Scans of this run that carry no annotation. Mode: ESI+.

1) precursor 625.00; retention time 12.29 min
mz_array = [100.076,117.091,124.087,133.087,201.047,279.094,358.347,443.336,452.304,452.803,471.238,474.316,485.381,487.325,529.407,562.408,563.408,582.382,583.392,583.895,599.450,612.412,612.916,619.406]
intensity_array = [33,22,28,34,68,71,30,28,72,32,25,49,45,47,75,100,32,27,49,27,32,69,44,30]

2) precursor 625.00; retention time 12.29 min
mz_array = [100.076,117.091,124.087,133.087,201.047,279.094,358.347,443.336,452.302,452.805,457.348,471.237,485.381,487.327,529.408,562.407,563.410,583.391,583.893,612.412,612.914,613.416,619.406]
intensity_array = [45,34,28,36,90,90,36,34,68,34,29,30,70,56,86,86,32,52,33,100,63,31,41]

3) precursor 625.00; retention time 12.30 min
mz_array = [100.076,117.091,124.087,133.087,201.047,279.094,284.296,358.348,430.290,443.336,452.304,471.239,485.381,487.327,529.408,562.407,582.380,583.391,583.893,612.412,612.915,613.418,619.403]
intensity_array = [30,27,24,33,71,68,25,24,24,28,36,24,58,38,57,43,24,38,22,100,72,28,25]

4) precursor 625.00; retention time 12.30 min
mz_array = [100.076,117.091,124.087,133.087,201.047,279.094,284.296,358.346,443.335,452.303,457.350,471.237,485.382,487.323,529.408,536.615,562.405,582.380,583.392,604.398,612.411,612.914,613.417,619.403]
intensity_array = [29,23,23,29,57,54,19,21,21,17,19,23,56,24,50,18,20,18,31,17,100,67,30,23]

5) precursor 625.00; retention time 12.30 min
mz_array = [100.076,117.091,124.088,133.087,175.016,175.134,201.047,279.093,284.294,358.347,443.334,457.348,471.238,485.381,487.325,529.409,536.613,582.380,583.391,583.893,604.398,612.412,612.915,613.417,619.403]
intensity_array = [21,19,18,22,17,15,49,47,16,15,17,13,22,49,18,36,13,17,26,14,13,100,66,28,23]

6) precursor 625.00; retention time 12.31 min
mz_array = [100.076,117.091,124.088,133.087,175.015,175.134,201.047,279.094,369.297,443.335,471.236,485.380,487.365,529.408,582.380,583.390,583.893,604.398,612.412,612.914,613.416,619.408]
intensity_array = [20,16,14,20,23,11,39,39,12,16,15,41,11,26,14,19,11,13,100,65,26,21]

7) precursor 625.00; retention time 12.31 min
mz_array = [100.076,117.092,124.087,133.087,175.016,175.134,201.046,279.094,369.298,421.249,443.336,457.351,471.238,485.382,487.328,487.368,529.408,582.383,583.391,604.398,612.413,612.915,613.417,619.407]
intensity_array = [16,14,12,17,24,9,31,33,10,10,14,9,14,39,10,10,20,14,14,11,100,64,27,18]

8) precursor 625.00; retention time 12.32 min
mz_array = [100.076,117.091,124.088,133.087,175.016,175.134,201.047,279.094,369.298,421.249,443.335,471.237,485.381,486.386,487.327,529.408,582.382,583.393,604.399,612.413,612.915,613.417,619.405]
intensity_array = [14,12,9,16,25,9,25,26,9,10,11,14,36,9,9,13,10,12,10,100,65,27,15]

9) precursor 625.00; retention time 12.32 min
mz_array = [100.076,117.092,124.087,133.087,175.015,175.134,201.047,279.094,369.298,421.248,443.334,471.238,485.382,486.385,529.409,552.424,582.381,583.392,612.413,612.914,613.416,619.404]
intensity_array = [11,12,7,13,18,8,22,20,8,8,9,11,27,7,10,7,9,12,100,61,24,10]

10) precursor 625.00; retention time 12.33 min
mz_array = [100.076,117.091,124.087,133.087,175.016,175.133,201.047,279.094,369.297,421.249,443.335,471.238,485.382,529.409,552.422,582.382,583.390,604.399,612.413,612.914,613.416,613.919,617.464,619.408]
intensity_array = [9,10,7,12,13,6,20,18,7,6,8,11,29,9,7,10,9,7,100,65,24,7,7,10]

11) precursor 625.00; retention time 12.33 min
mz_array = [100.076,117.091,124.087,133.086,175.017,175.134,177.113,201.047,279.094,369.298,443.337,471.237,485.382,486.385,529.409,552.422,582.381,583.390,604.398,612.413,612.915,613.417,613.919,617.462,619.404,620.404]
intensity_array = [8,10,6,10,8,7,6,18,17,6,8,9,26,6,7,6,9,7,5,100,65,26,7,12,6,6]

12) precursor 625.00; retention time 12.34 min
mz_array = [89.060,100.076,117.092,124.088,133.087,175.134,177.113,201.047,279.094,369.299,443.335,471.239,485.382,486.386,529.409,552.423,561.383,582.382,583.389,612.413,612.915,613.416,613.917,617.461,618.466,619.402]
intensity_array = [5,7,9,5,9,5,5,16,16,6,6,9,25,6,6,7,5,6,6,100,68,25,6,17,5,6]

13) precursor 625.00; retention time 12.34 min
mz_array = [100.076,117.091,124.088,133.086,175.134,201.047,279.094,369.298,443.336,471.238,485.382,486.387,529.410,552.424,573.434,582.383,583.391,612.414,612.915,613.417,613.919,617.461,618.464,619.404,620.402]
intensity_array = [7,8,5,8,6,13,13,4,5,7,23,6,5,6,6,7,5,100,66,26,7,26,8,4,5]

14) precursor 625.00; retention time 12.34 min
mz_array = [89.060,100.076,117.091,124.088,133.087,175.134,177.114,201.047,279.094,369.299,443.335,471.238,485.382,486.385,487.364,529.408,552.426,561.380,573.434,582.383,583.389,612.413,612.915,613.416,613.919,617.460,618.465,620.403]
intensity_array = [4,6,7,4,8,5,4,13,13,3,4,6,20,5,3,4,5,4,8,6,4,100,65,25,6,33,11,4]

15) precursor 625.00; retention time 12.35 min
mz_array = [89.059,100.076,117.091,124.087,133.087,175.133,177.113,201.047,279.094,369.300,441.356,443.336,471.237,485.382,486.387,487.365,529.410,552.424,573.433,574.440,582.383,583.388,612.413,612.915,613.416,613.918,617.461,618.464,620.404]
intensity_array = [3,5,7,4,7,5,3,10,10,3,4,4,5,18,4,3,6,4,14,4,5,4,100,66,24,7,44,14,4]

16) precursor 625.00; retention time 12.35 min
mz_array = [89.060,100.076,117.091,124.088,133.087,175.133,201.047,279.094,369.301,441.356,443.336,471.238,485.382,486.386,529.409,552.425,560.370,573.434,574.438,582.384,583.390,597.389,612.413,612.915,613.416,613.917,617.460,618.464,619.462,620.401]
intensity_array = [3,4,6,3,7,4,10,10,3,3,4,5,16,4,9,4,3,22,7,4,3,3,100,64,24,6,51,16,4,4]

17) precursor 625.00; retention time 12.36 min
mz_array = [89.060,100.076,117.091,124.088,133.087,175.134,177.114,201.047,279.095,369.298,441.355,443.334,471.238,485.382,486.385,487.364,529.409,530.413,552.424,560.371,573.435,574.439,575.432,582.384,595.479,597.389,612.413,612.915,613.417,613.918,617.461,618.464,619.461,620.402]
intensity_array = [3,4,6,3,6,5,3,9,9,3,4,3,5,15,4,3,13,3,3,3,30,10,3,4,3,3,100,66,25,7,54,17,5,4]

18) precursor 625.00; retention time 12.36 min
mz_array = [89.060,100.076,117.091,124.087,133.087,175.133,201.047,279.094,441.354,443.335,471.236,485.382,486.386,529.408,530.412,560.372,573.434,574.438,575.438,582.383,595.479,597.390,612.413,612.915,613.417,613.917,617.461,618.464,619.461,620.400]
intensity_array = [3,4,5,3,6,4,7,8,6,3,4,16,4,20,6,3,38,12,3,3,3,3,100,65,24,7,50,17,4,3]

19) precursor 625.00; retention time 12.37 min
mz_array = [89.060,100.076,117.091,124.088,133.087,175.134,201.046,279.094,344.332,369.298,397.329,441.354,443.335,471.237,485.382,486.385,487.361,529.408,530.412,560.370,573.434,574.438,575.437,589.413,597.388,612.413,612.914,613.417,613.918,617.461,618.463,619.461,620.399]
intensity_array = [3,4,5,3,5,4,7,7,2,3,4,8,3,4,20,5,3,28,8,3,44,14,3,3,3,100,67,24,6,42,14,3,3]

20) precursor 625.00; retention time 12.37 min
mz_array = [89.060,100.076,117.091,133.087,175.134,201.047,279.094,344.331,397.329,441.355,442.359,443.336,471.238,485.382,486.385,529.408,530.413,550.630,560.372,573.434,574.438,575.437,589.411,597.389,612.413,612.915,613.417,613.918,617.461,618.464,619.459,620.401]
intensity_array = [3,3,5,4,4,6,6,2,5,12,3,3,4,25,7,38,11,2,3,46,14,3,2,3,100,66,23,6,31,10,3,4]

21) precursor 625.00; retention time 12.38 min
mz_array = [89.060,100.076,117.092,124.087,133.087,175.134,201.047,279.094,344.332,397.328,441.354,442.359,443.337,471.237,485.381,486.385,487.372,529.408,530.411,531.407,550.629,560.370,573.434,574.437,575.435,589.412,597.389,612.413,612.915,613.416,613.918,617.461,618.464,620.401]
intensity_array = [2,3,5,2,4,4,7,7,2,8,17,4,3,4,34,9,3,43,12,3,3,3,43,13,3,2,3,100,67,24,6,20,6,3]

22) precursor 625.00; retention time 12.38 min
mz_array = [100.076,117.092,133.087,175.134,201.047,233.176,279.094,344.331,397.329,398.333,441.355,442.359,443.335,471.237,485.382,486.385,487.378,529.408,530.411,531.409,550.629,560.371,573.434,574.438,597.390,612.413,612.915,613.416,613.917,617.460,618.465,620.401]
intensity_array = [3,5,4,4,6,2,6,3,12,3,24,6,3,3,43,11,3,51,13,3,4,3,35,11,3,100,67,25,6,11,3,3]

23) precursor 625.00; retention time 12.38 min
mz_array = [100.076,117.091,124.087,133.087,175.133,201.047,233.176,279.094,344.331,397.329,398.333,441.355,442.358,443.338,471.238,485.382,486.385,487.377,529.408,530.411,531.408,550.629,560.371,573.434,574.437,597.391,612.413,612.915,613.417,613.917,617.461,620.402]
intensity_array = [3,5,2,3,4,7,3,7,3,16,3,32,8,3,3,50,13,3,48,13,3,4,3,25,8,3,100,66,25,7,5,3]

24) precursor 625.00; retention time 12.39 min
mz_array = [100.076,117.091,133.086,175.134,201.047,233.175,279.094,344.332,369.298,397.329,398.333,441.355,442.358,443.340,471.237,485.382,486.385,487.385,529.408,530.411,531.413,550.630,573.434,574.438,596.451,597.389,612.413,612.915,613.417,613.917,617.461,620.400]
intensity_array = [3,5,3,4,6,3,6,3,3,19,4,39,10,3,4,55,14,2,44,12,3,6,18,5,3,3,100,67,25,7,3,3]

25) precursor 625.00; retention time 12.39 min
mz_array = [100.076,117.092,124.087,133.087,175.133,201.047,233.176,279.094,344.332,369.298,397.329,398.332,441.355,442.358,471.237,485.382,486.385,529.408,530.411,531.407,550.629,551.632,573.434,574.438,576.423,596.450,612.413,612.915,613.416,613.919,620.400]
intensity_array = [4,6,3,4,5,7,3,7,4,3,23,5,48,11,7,58,15,38,10,3,17,6,11,3,5,4,100,68,25,7,4]

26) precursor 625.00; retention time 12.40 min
mz_array = [100.076,117.091,133.086,175.133,201.047,233.176,279.094,344.333,369.299,397.329,398.333,441.355,442.358,443.339,471.237,485.382,486.385,487.369,529.408,530.413,550.629,551.633,552.638,573.436,576.422,596.450,612.413,612.915,613.417,613.917,620.403]
intensity_array = [4,7,4,6,9,4,9,5,5,25,5,56,14,4,20,59,15,4,29,7,51,20,4,6,9,5,100,66,26,7,5]

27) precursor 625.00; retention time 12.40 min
mz_array = [100.076,117.091,175.133,201.047,233.176,279.094,311.296,344.331,369.298,397.329,398.333,441.354,442.357,445.366,471.237,472.241,485.382,486.385,487.372,529.408,530.412,550.629,551.632,552.635,576.423,577.425,596.450,612.413,612.914,613.417,613.917,619.439,620.403]
intensity_array = [4,6,5,8,3,8,4,4,5,18,4,39,10,4,37,7,34,8,4,14,4,100,39,7,9,4,4,68,46,18,4,4,4]

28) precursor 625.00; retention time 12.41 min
mz_array = [100.076,117.091,175.133,201.047,233.175,279.094,311.295,344.332,369.298,397.329,429.328,441.353,442.357,445.366,471.237,472.240,473.239,485.382,486.386,487.212,505.348,529.408,550.629,550.866,551.632,552.635,576.425,577.427,612.413,612.915,613.416,613.917,619.439]
intensity_array = [2,3,3,4,2,5,2,2,3,7,3,16,4,2,35,7,2,11,3,2,2,4,100,3,40,7,5,2,32,21,8,2,2]

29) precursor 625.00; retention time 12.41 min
mz_array = [100.076,117.091,175.133,201.047,279.094,311.294,344.332,369.298,397.210,397.328,429.327,437.302,441.353,442.356,445.365,471.237,472.241,473.238,485.380,487.210,505.349,550.629,550.866,551.632,552.636,576.422,612.413,612.915,613.416,613.919,619.437]
intensity_array = [1,2,2,4,3,2,2,3,2,3,3,2,7,1,2,31,6,2,4,2,2,100,4,40,8,3,20,13,5,1,2]

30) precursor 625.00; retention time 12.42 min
mz_array = [100.076,117.091,175.133,201.047,233.175,279.094,311.294,344.331,369.298,397.212,397.328,429.328,437.303,441.352,443.337,445.365,471.236,472.240,473.238,485.379,487.211,505.346,550.629,550.866,551.632,552.635,576.423,612.412,612.914,613.417,613.918,619.441]
intensity_array = [1,2,2,3,1,3,1,1,2,2,1,3,1,4,1,1,27,6,2,2,1,1,100,4,40,8,2,15,10,4,1,1]

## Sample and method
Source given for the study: cover crops
Sample: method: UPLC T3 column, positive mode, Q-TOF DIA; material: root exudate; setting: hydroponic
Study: CoverCrop RootExudates LCMS/MS DIA
Accession: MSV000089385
